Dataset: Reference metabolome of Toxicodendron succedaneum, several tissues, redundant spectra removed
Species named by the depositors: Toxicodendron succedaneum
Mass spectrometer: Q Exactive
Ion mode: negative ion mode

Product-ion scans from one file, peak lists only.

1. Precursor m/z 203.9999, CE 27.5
59.0138 4
61.9883 100

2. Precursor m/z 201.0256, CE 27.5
59.0138 100
157.0357 6
201.0256 10

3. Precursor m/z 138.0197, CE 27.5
108.0217 79
109.0249 4
138.0197 100

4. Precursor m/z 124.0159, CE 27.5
62.9811 12
69.0347 18
95.0139 21
97.0294 19
124.0166 100

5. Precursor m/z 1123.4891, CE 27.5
78.9590 59
96.9697 4
152.9958 62
171.0064 18
227.0331 3
245.0430 79
253.2171 40
254.2199 2
481.2570 100
482.2598 7
1123.4902 21

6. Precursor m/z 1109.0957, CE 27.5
95.0139 8
164.9829 7
173.0244 3
185.0245 4
201.0192 5
203.0352 3
229.0142 9
245.0087 7
257.0091 7
273.0041 6
275.0197 14
283.9965 4
285.0046 3
299.9913 7
300.9989 100
302.0025 5
463.0510 3
933.0641 5
935.0795 16
973.0591 11
1049.0764 8
1109.0964 5

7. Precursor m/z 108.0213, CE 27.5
54.9073 4
65.0395 5
67.0190 5
81.0343 9
91.0188 5
92.0859 4
108.0218 100

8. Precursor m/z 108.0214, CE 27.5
66.0348 2
67.0301 4
81.0347 6
91.0190 3
108.0218 100

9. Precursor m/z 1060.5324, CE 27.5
87.0087 59
113.0237 41
115.0035 52
124.1597 49
125.0243 100
169.0139 51
175.0249 91
197.1177 66
289.1796 52
290.1840 62
309.2063 75
310.2093 67
416.1464 45
446.5094 45
538.7772 41
754.3188 50
846.4473 50

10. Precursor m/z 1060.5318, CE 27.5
95.9380 43
125.0244 82
159.8456 50
169.0139 88
183.0300 63
192.8731 45
204.0923 52
209.1193 100
260.7388 57
309.2071 95
397.1377 66
451.5272 52
827.2830 68
971.8887 51

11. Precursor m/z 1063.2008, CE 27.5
107.0138 4
123.0090 4
125.0245 26
151.0037 6
169.0142 41
227.0347 5
241.0349 3
255.0297 10
284.0325 18
285.0402 12
313.0565 12
593.1501 3
599.1040 100
600.1077 10

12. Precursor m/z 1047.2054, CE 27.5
107.0139 5
123.0090 3
125.0245 26
151.0038 4
169.0142 39
227.0350 7
241.0352 2
255.0299 13
284.0326 20
285.0398 16
299.9904 7
300.9972 2
313.0566 11
315.0149 5
447.0544 3
447.0970 3
599.1042 100
600.1076 9

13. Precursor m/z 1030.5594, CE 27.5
71.8935 66
116.9288 67
125.0246 100
169.0150 71
309.2077 87
388.8020 63
458.4966 74
469.0468 74

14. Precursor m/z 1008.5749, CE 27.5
81.2538 40
92.2782 38
97.3002 38
98.1989 100
119.6680 37
168.3316 41
229.1973 46

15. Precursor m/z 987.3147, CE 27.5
107.0139 3
123.0089 8
125.0244 9
139.0037 3
151.0036 6
169.0142 12
284.0326 14
285.0403 29
447.0931 28
448.0978 2
539.2130 100
540.2165 9

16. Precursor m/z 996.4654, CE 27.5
71.0140 69
74.1053 47
94.9132 48
96.9600 59
125.0239 61
169.0149 94
209.1187 100
236.1046 82
302.8914 47
309.2075 66
358.9980 64
397.1323 64
453.1139 60
690.5256 65
747.7401 59
783.0339 54
931.3191 57

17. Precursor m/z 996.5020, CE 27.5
96.9603 100
116.9285 76
125.0242 46
153.1599 38
167.1929 46
191.0552 54
355.2255 42
623.3577 40

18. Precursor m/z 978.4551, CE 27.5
71.0137 54
75.0088 54
88.9879 53
89.0243 37
101.0245 32
115.0039 58
116.9286 46
123.0091 43
125.0241 79
129.0194 79
135.0299 42
169.0144 100
175.0249 64
197.1173 56
207.1035 51
209.1189 78
226.1184 34
239.1287 31
253.9596 36
309.2067 57
703.4631 38
918.4847 31

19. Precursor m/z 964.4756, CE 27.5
71.0138 86
207.1022 53
209.1180 100
210.1221 30
225.1131 34
229.1118 27
270.7138 26
277.2169 93
318.8460 24
397.1345 63
616.7542 26
616.8528 33
709.4492 27
838.0247 28
883.4777 49

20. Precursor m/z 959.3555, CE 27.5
107.0140 3
123.0090 10
125.0246 12
139.0039 3
140.0120 2
151.0038 6
168.0064 2
169.0144 15
313.0571 2
469.0511 3
523.1500 5
523.2183 100
524.2215 12

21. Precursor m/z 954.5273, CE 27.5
91.9998 38
116.9282 100
217.9332 40
236.8429 40
271.7008 40
271.8546 43
452.6762 37
470.9970 35
536.4601 36
782.4277 44

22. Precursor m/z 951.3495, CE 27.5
151.0034 2
183.0297 11
227.0348 37
255.0297 41
256.0365 5
284.0325 46
285.0390 8
300.9980 2
447.0930 100
448.0965 9
463.0869 3

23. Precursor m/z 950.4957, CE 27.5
68.9956 67
92.0561 15
102.9755 16
112.9854 48
116.9287 100
141.0169 17
207.1026 29
397.1328 22
895.1310 19
901.0009 18

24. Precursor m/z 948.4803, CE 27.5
71.0139 98
87.0086 29
89.0245 36
101.0242 42
112.9854 45
133.8893 32
171.1036 46
209.1184 100
255.8486 41
397.1385 42

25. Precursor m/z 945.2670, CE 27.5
140.0114 2
168.0065 5
183.0298 100
184.0331 4
335.0408 44
336.0441 3

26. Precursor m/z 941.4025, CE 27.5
71.0138 2
123.0090 9
125.0245 9
139.0037 4
151.0037 5
169.0143 13
523.2183 100
524.2214 12

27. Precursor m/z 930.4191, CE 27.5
67.9341 26
71.0140 43
125.0244 50
169.0143 55
209.1182 100
210.7975 26
235.2378 27
462.8780 33
646.1932 30
928.0297 28

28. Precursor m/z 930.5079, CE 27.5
71.0139 86
80.9652 75
88.9882 52
89.0245 45
96.9601 58
101.0245 58
125.0242 100
169.0138 73
171.1025 70
179.1077 38
197.1179 65
209.1172 87
277.2178 59
291.1920 41
408.0161 39
428.0508 44
469.0506 57
469.5566 47
797.1002 46
862.9628 44
876.1307 43
877.0186 42

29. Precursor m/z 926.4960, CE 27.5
75.8889 42
88.9880 100
209.1185 88
301.0365 65
434.8932 54
544.6003 49
614.7020 53
863.4841 51

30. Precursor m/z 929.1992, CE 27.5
140.0114 3
168.0066 4
183.0298 100
184.0333 4
335.0408 16
